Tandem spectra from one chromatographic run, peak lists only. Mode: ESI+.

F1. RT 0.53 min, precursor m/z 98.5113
77.0047 0.03
77.9987 0.04
79.0192 0.07
80.9731 0.03
85.9899 0.04
86.0065 0.08
87.0035 0.88
87.0618 0.02
88.0223 0.06
95.0106 0.06
96.0083 1.00
97.0100 0.12

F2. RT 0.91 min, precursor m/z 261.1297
82.9484 0.10
136.0731 0.18
154.0713 0.06
154.9815 0.05
178.9815 0.08
192.0098 0.09
192.9799 0.08
219.1118 0.16
221.1558 0.10
237.1160 0.06
238.1538 0.13
261.1313 1.00

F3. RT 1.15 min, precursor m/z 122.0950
79.0570 0.12
97.9963 0.05
104.0219 0.08
105.0684 1.00
106.0756 0.10
119.0141 0.07
122.0930 0.14

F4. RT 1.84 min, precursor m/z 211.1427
86.0953 0.06
87.1005 0.03
98.0453 0.02
98.0605 0.03
110.0578 0.03
138.1113 0.02
168.1339 0.02
168.9214 0.02
171.9976 0.03
183.1493 0.11
184.1541 0.03
186.9615 0.04
192.9944 0.03
209.1240 0.03
211.1403 1.00

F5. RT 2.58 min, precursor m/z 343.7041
86.0602 0.18
115.0889 0.16
116.0735 0.18
131.9039 0.13
139.0429 0.23
141.1083 0.21
142.0996 0.19
157.1034 0.16
177.0170 0.15
186.1327 0.20
187.9658 0.15
189.9537 0.20
193.8857 0.19
212.9512 0.18
214.1044 0.16
221.0320 0.15
229.1570 1.00
234.0942 0.17
234.9888 0.14
257.0759 0.16
273.0895 0.18
310.1785 0.17
310.2071 0.33
319.0443 0.15
319.0998 0.20
321.0887 0.15
326.0086 0.16
337.0720 0.15

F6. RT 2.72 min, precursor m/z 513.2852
84.0428 0.21
120.0800 0.13
167.1220 0.07
171.1481 0.37
172.1616 0.07
197.1265 0.08
199.1011 0.07
199.1485 0.13
200.1519 0.14
209.0859 0.09
217.1308 0.11
227.1011 0.07
242.1438 0.07
245.1116 1.00
246.1181 0.27
292.1622 0.08
312.0285 0.05
318.1797 0.07
342.1779 0.11
347.0259 0.06
359.2163 0.09
367.0499 0.05
373.1493 0.08
386.9708 0.05
392.9899 0.06
455.2594 0.20
456.2661 0.09
472.2938 0.07

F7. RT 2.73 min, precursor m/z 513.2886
120.0772 0.24
120.0925 0.13
126.0578 0.30
136.0417 0.10
171.1439 0.42
177.0902 0.16
179.1145 0.10
191.1142 0.14
195.1143 0.14
196.9019 0.12
199.1452 0.12
202.9919 0.13
208.1070 0.11
227.1003 0.19
245.1128 1.00
246.1193 0.21
264.8917 0.16
281.0032 0.11
284.0805 0.12
287.0020 0.15
298.6717 0.13
320.1726 0.16
330.2113 0.13
341.9607 0.12
360.3606 0.12
385.0176 0.16
424.2337 0.10
455.2628 0.22

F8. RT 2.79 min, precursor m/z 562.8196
101.0738 0.28
118.0765 0.23
120.0753 0.23
171.1185 0.33
171.1481 0.91
195.1106 0.23
199.1071 0.35
199.1400 0.72
209.1007 0.27
217.1329 0.48
227.1006 0.43
229.1179 0.46
245.1175 0.48
245.1473 0.27
292.1678 0.27
318.1819 0.24
340.6893 0.26
341.2008 0.30
342.1721 0.31
344.1788 1.00
345.1702 0.27
358.2186 0.25
405.2143 0.36
435.9787 0.23
464.2186 0.24
472.2900 0.26
486.2336 0.23
555.3264 0.28

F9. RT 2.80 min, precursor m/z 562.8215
84.0434 0.16
98.0598 0.16
118.0625 0.12
118.0849 0.21
119.0893 0.19
120.0792 0.38
126.0544 0.21
171.1491 0.45
199.1089 0.36
199.1416 0.29
217.1307 0.30
227.1001 0.44
229.1222 0.14
245.1147 0.13
273.9655 0.14
292.1634 0.67
326.1698 0.40
327.2010 0.21
340.6996 0.14
344.1788 1.00
345.1797 0.36
375.1704 0.14
391.2111 0.19
427.2764 0.15
430.8499 0.13
454.2299 0.16
455.2450 0.14
560.3022 0.14

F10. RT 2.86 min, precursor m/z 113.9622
90.9469 1.00
96.0437 0.05
100.9421 0.18
108.9559 0.27
113.9633 0.27

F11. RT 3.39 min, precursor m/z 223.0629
103.9494 0.25
108.9161 0.18
121.1271 0.16
136.9285 0.18
149.0238 0.18
157.9730 0.24
164.0303 0.26
177.1082 0.34
190.9774 0.29
192.9969 0.24
195.0788 0.14
195.9275 0.14
196.9664 0.25
197.1252 0.25
198.9500 0.20
200.9669 0.17
201.0796 0.11
206.9775 0.23
208.0338 0.48
209.0070 1.00
223.0667 0.35

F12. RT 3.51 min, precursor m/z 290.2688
75.0598 0.08
82.9418 0.04
88.0747 0.16
93.0122 0.06
148.0354 0.04
178.9900 0.04
180.0348 0.05
197.1277 0.05
198.2191 0.05
198.9585 0.06
242.2118 0.03
242.2436 0.13
243.2541 0.04
245.0543 0.03
272.2634 0.05
282.8924 0.07
290.2644 1.00

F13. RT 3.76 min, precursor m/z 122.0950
88.0225 0.13
97.9510 0.07
98.0163 0.09
99.9490 0.07
102.0222 0.05
103.0556 0.09
105.0348 0.08
105.0522 0.13
105.0687 1.00
106.0693 0.06
122.0944 0.11

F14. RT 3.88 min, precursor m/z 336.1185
84.9561 0.08
143.0110 0.10
153.0634 0.12
164.9172 0.13
177.9676 0.09
180.9673 0.08
181.0823 0.10
184.9865 0.11
193.0296 0.08
214.9198 0.07
232.9375 0.15
236.9165 0.08
252.9921 0.06
277.0633 0.08
301.0290 0.09
303.1236 0.08
303.1836 0.12
304.0104 0.06
305.0695 0.08
306.9790 0.07
308.0915 0.07
308.1475 0.10
308.8907 0.09
315.0645 0.06
331.1139 0.08
332.1394 0.09
334.2026 0.06
336.1172 1.00

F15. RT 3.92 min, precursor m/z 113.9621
90.9464 1.00
100.8790 0.06
100.9404 0.19
113.9622 0.82

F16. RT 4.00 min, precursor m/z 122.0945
99.9411 0.05
105.0694 1.00
114.9674 0.05
117.9537 0.04
122.0943 0.14

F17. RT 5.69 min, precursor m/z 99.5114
84.9421 0.09
87.0633 0.15
88.0016 0.12
88.0273 0.06
88.0387 0.06
89.0009 0.18
97.0096 1.00
97.0798 0.05
97.9871 0.12
98.0054 0.14

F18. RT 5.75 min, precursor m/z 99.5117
79.0099 0.15
88.0027 0.54
97.0085 1.00
98.0043 0.20

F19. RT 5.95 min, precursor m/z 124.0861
84.9591 0.06
109.0069 0.08
116.9690 0.15
124.0849 1.00

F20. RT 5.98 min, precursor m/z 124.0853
79.0533 0.11
84.0380 0.05
106.0701 0.08
116.9733 0.15
119.0163 0.06
124.0852 1.00

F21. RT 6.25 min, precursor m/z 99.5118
88.0035 0.09
88.0781 0.09
89.0051 0.10
96.8701 0.09
97.0086 1.00

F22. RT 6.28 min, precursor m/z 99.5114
88.0019 0.09
92.9840 0.11
93.9971 0.10
97.0082 1.00
97.0555 0.15
98.0080 0.08

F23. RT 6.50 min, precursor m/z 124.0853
83.0516 0.05
84.0576 0.04
93.9562 0.04
105.0407 0.08
108.0432 0.05
115.9637 0.13
116.9738 0.06
124.0862 1.00

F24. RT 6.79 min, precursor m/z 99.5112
74.9361 0.05
88.0044 0.16
96.9201 0.08
96.9874 0.04
97.0086 1.00
98.0040 0.06

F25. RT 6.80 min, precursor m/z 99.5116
77.9986 0.12
88.0035 0.89
89.9484 0.06
96.9465 0.08
97.0064 1.00
98.0076 0.65

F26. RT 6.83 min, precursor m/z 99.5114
74.9379 0.07
88.0037 0.15
89.0028 0.14
97.0089 1.00
98.0053 0.08

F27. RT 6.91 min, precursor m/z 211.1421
86.0924 0.12
109.0749 0.05
123.0835 0.09
125.0810 0.09
150.0679 0.06
152.1025 0.06
164.9661 0.05
173.1049 0.06
183.1476 0.05
187.9634 0.06
211.1401 1.00

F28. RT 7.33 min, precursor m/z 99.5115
88.0049 0.37
92.9470 0.05
93.0027 0.11
97.0089 1.00
98.0054 0.22

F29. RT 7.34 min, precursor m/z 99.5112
79.0002 0.15
88.0032 0.05
92.9489 0.05
97.0082 1.00
98.0097 0.18

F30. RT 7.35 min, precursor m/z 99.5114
88.0001 0.11
97.0083 1.00
97.5129 0.07
99.5094 0.15

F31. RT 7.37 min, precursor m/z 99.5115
74.9370 0.07
78.9997 0.13
88.0050 0.34
97.0076 1.00
98.0061 0.65

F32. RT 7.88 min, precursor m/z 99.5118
88.0065 0.19
97.0086 1.00

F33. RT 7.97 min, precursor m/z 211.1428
153.0980 1.00
155.1531 1.00
183.1460 0.71
195.0146 0.96

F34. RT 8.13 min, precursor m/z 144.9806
85.0393 0.13
93.9539 0.04
94.9455 0.04
98.0590 0.05
99.0427 0.06
114.9558 0.05
121.9645 1.00
123.9641 0.22
131.9599 0.13
144.9822 0.36

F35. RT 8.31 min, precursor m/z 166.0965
84.0435 0.17
91.0504 0.07
123.0885 0.10
124.0844 1.00
126.1649 0.08
137.9656 0.07
148.0855 0.09
166.0996 0.79

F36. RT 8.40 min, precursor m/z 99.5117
88.0012 0.20
89.0020 0.33
97.0089 1.00

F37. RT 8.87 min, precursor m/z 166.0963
83.0594 0.06
107.0612 0.07
123.1068 0.07
124.0849 1.00
125.0651 0.06
125.0799 0.06
125.1019 0.06
126.9399 0.03
131.0689 0.08
139.1273 0.07
166.0948 0.70

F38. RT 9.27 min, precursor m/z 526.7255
90.9574 0.06
107.9662 0.07
132.9872 0.07
162.9159 0.09
184.9812 0.04
189.0108 0.05
190.9007 1.00
190.9535 0.05
192.0733 0.04
192.9034 0.07
193.0170 0.04
208.9121 0.27
231.9208 0.04
242.8058 0.04
250.2549 0.06
261.8847 0.06
265.1620 0.06
277.0888 0.04
283.1831 0.06
297.0624 0.07
321.2482 0.04
327.2011 0.05
342.7679 0.05
358.8227 0.09
363.9672 0.06
393.0097 0.04
420.1699 0.04
525.1962 0.06

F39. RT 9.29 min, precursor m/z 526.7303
80.9467 0.10
90.9785 0.10
107.9683 0.12
133.9755 0.08
148.0476 0.08
164.9097 0.12
188.9024 0.12
190.8992 1.00
192.9035 0.10
193.1912 0.06
195.0893 0.09
206.8996 0.10
208.9118 0.33
214.9996 0.08
220.8485 0.13
225.2105 0.06
233.9251 0.10
266.9700 0.07
271.2866 0.07
284.8106 0.13
300.9679 0.11
359.0394 0.14
360.8182 0.09
363.1509 0.08
382.8520 0.09
400.8050 0.09
483.4360 0.08
490.4647 0.10

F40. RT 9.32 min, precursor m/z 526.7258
160.9083 0.05
162.9045 0.05
163.0033 0.09
166.0540 0.11
190.8983 1.00
191.9020 0.05
208.9107 0.19
209.9085 0.05
226.9359 0.06
264.2625 0.07
276.8785 0.05
285.8194 0.10
296.2586 0.06
302.8174 0.04
327.1428 0.06
328.8091 0.05
356.9755 0.05
363.2107 0.06
365.8854 0.07
367.1704 0.04
375.9240 0.04
382.0490 0.07
449.0069 0.09
462.3700 0.07
481.3876 0.14
524.3073 0.07
524.4212 0.06

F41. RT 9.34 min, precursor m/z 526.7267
80.9318 0.10
82.9477 0.09
133.0842 0.12
140.0313 0.08
178.1165 0.07
182.9111 0.15
190.8595 0.08
190.8988 1.00
191.9015 0.26
196.8619 0.09
206.9065 0.09
208.9122 0.22
226.9449 0.11
242.8245 0.13
255.0169 0.09
255.1025 0.07
258.8149 0.09
268.8244 0.08
279.9058 0.12
294.9672 0.06
299.2946 0.07
328.1955 0.07
371.8792 0.06
378.7097 0.07
437.3488 0.04

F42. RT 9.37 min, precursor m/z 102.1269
101.0672 0.40
102.1003 0.02
102.1264 1.00
102.1737 0.04

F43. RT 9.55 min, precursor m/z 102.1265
101.0694 0.21
102.1275 1.00

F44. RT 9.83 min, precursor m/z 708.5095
251.0469 0.06
307.1051 0.03
327.0764 0.15
328.0825 0.05
383.1400 0.13
439.2009 0.29
440.2016 0.05
441.1977 0.03
495.2645 0.37
496.2654 0.12
497.2661 0.03
548.2487 0.02
551.3312 0.10
552.3318 0.03
607.3922 0.21
608.3921 0.10
609.4031 0.02
663.3563 0.03
663.4526 1.00
664.4566 0.41
665.4567 0.09
708.5083 0.09

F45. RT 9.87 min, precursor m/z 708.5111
147.1171 0.02
251.0449 0.08
327.0783 0.14
328.0790 0.03
383.1431 0.07
439.2013 0.21
440.2018 0.05
495.2637 0.35
496.2673 0.09
551.3281 0.12
552.3358 0.02
607.3890 0.28
608.3931 0.11
609.3982 0.03
663.4534 1.00
664.4568 0.41
665.4609 0.09
708.5057 0.08

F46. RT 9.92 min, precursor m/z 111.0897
78.9986 0.10
83.0580 0.06
87.9997 0.15
96.0105 0.08
96.0611 0.08
97.0057 0.26
98.0043 0.09
106.0141 0.16
107.0077 0.16
109.0184 0.15
111.0914 1.00

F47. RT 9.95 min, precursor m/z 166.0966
83.0562 0.09
84.0422 0.11
108.0554 0.06
121.0761 0.11
123.0937 0.08
124.0844 0.50
125.0404 0.09
125.0809 0.22
135.0788 0.07
140.0893 0.10
148.0813 0.08
149.0795 0.10
166.0942 1.00

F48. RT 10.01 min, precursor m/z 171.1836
86.0955 0.04
99.9843 0.06
100.1103 1.00
113.0840 0.06
116.9714 0.05
128.1399 0.14
138.9807 0.06
171.1842 0.38

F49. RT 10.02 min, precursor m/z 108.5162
74.9353 0.04
77.9969 0.15
79.9342 0.03
79.9941 0.07
83.9962 0.04
86.0095 0.06
87.0026 0.52
88.0033 0.27
95.0105 0.07
96.0075 1.00
97.0069 0.58
98.0067 0.09
99.0082 0.11
99.9463 0.06
100.0114 0.05
105.0145 0.15
106.0132 0.73

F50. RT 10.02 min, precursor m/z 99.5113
74.9361 0.06
78.9971 0.03
83.9922 0.03
87.0028 0.07
88.0030 0.50
88.9980 0.04
90.9459 0.03
92.9479 0.06
96.0072 0.03
97.0085 1.00
98.0073 0.30

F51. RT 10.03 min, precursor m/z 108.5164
77.9982 0.10
82.9965 0.03
86.0054 0.18
87.0030 0.92
87.0308 0.03
88.0043 0.14
88.9999 0.02
95.0108 0.04
96.0081 1.00
97.0085 0.41
98.0133 0.08
105.0126 0.07
106.0141 0.26

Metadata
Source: Escherichia coli
Mass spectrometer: maXis 4G
Extract: solid-phase extraction, methanol eluate
Medium: tryptic soy broth
Material: culture supernatant
Dataset: AMG Bloom Attack
